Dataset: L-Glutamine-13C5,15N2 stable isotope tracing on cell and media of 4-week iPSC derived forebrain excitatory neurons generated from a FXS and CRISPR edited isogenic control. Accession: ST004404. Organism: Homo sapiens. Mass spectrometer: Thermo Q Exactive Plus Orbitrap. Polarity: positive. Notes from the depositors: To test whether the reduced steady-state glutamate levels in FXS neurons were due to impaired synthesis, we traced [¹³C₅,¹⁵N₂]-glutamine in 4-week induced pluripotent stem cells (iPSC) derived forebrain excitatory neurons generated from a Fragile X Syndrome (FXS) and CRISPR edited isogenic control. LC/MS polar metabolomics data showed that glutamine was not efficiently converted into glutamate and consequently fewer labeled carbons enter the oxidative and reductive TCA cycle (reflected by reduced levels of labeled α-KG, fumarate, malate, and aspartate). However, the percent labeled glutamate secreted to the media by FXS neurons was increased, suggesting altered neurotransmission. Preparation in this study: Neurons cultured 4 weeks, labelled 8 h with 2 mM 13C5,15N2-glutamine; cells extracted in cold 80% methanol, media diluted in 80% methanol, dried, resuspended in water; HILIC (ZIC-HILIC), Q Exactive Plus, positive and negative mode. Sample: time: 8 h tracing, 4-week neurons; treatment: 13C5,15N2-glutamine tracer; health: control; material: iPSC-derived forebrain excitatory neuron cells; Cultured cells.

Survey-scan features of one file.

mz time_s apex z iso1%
125.071 900 5.2e5 - -
221.017 900 7.7e4 - -
97.065 900 6.0e4 - -
266.080 900 5.7e4 - -
379.968 900 4.8e4 - -
123.117 900 4.8e4 - -
212.033 900 4.8e4 - -
211.108 900 4.4e4 - -
263.146 900 4.2e4 - -
112.040 902 4.9e4 - -
181.109 903 4.4e4 - -
186.961 904 7.5e4 - -
108.045 904 5.9e4 - -
187.144 904 5.8e4 - -
213.094 904 5.5e4 - -
209.190 904 4.6e4 - -
195.113 904 4.3e4 - -
105.103 904 4.1e4 - -
232.170 904 4.1e4 - -
226.180 906 6.3e4 - -
87.045 906 5.5e4 - -
358.233 906 5.1e4 - -
176.092 906 4.7e4 - -
246.134 906 4.0e4 - -
184.920 906 3.9e4 - -
149.096 907 5.1e4 - -
159.157 907 5.1e4 - -
200.165 909 4.7e4 - -
311.269 910 5.5e4 - -
132.150 910 5.5e4 - -
103.131 910 5.2e4 - -
230.175 910 4.5e4 - -
222.149 910 4.5e4 - -
182.081 910 4.4e4 - -
160.965 910 4.2e4 - -
74.095 912 1.2e5 - -
143.118 912 6.5e4 - -
135.117 912 5.3e4 - -
84.064 912 4.6e4 - -
220.920 912 3.9e4 - -
251.146 913 7.1e4 - -
173.165 913 6.8e4 - -
212.085 913 6.1e4 - -
212.128 913 5.5e4 - -
170.081 913 4.6e4 - -
159.100 913 4.0e4 - -
75.100 915 7.8e5 - -
326.280 915 6.6e4 - -
238.180 915 6.4e4 - -
365.207 915 4.5e4 - -
181.122 915 4.4e4 - -
353.207 915 4.1e4 - -
232.118 915 3.9e4 - -
181.031 916 1.1e5 - -
145.934 916 5.4e4 - -
162.113 916 5.3e4 - -
128.090 916 4.8e4 - -
121.076 916 4.4e4 - -
182.118 917 6.1e4 - -
212.087 917 5.2e4 - -
173.092 917 5.1e4 - -
232.181 917 5.1e4 - -
187.945 917 4.8e4 - -
260.072 917 4.7e4 - -
251.174 919 7.9e4 - -
582.273 919 5.4e4 - -
83.050 919 5.0e4 - -
209.154 919 4.0e4 - -
373.322 920 6.4e4 - -
135.081 920 5.7e4 - -
79.042 920 5.3e4 - -
256.984 920 5.2e4 - -
600.283 922 4.6e4 - -
378.901 922 4.1e4 - -
234.149 923 4.7e4 - -
159.157 923 4.4e4 - -
170.093 923 4.2e4 - -
198.128 923 4.1e4 - -
98.080 923 3.9e4 - -
199.015 923 3.7e4 - -
268.893 925 6.5e4 - -
105.034 925 6.3e4 - -
117.091 925 5.5e4 - -
398.265 925 4.9e4 - -
184.920 925 4.0e4 - -
208.170 926 7.0e4 - -
167.090 926 5.3e4 - -
133.076 926 5.1e4 - -
139.018 928 6.4e5 - -
297.960 928 1.2e5 - -
193.108 928 4.5e4 - -
212.033 928 4.2e4 - -
263.146 928 3.4e4 - -
219.983 929 5.9e4 - -
86.084 929 5.0e4 - -
150.078 929 4.5e4 - -
112.062 929 4.3e4 - -
133.101 930 5.1e4 - -
359.922 930 4.1e4 - -
375.937 932 1.0e5 - -
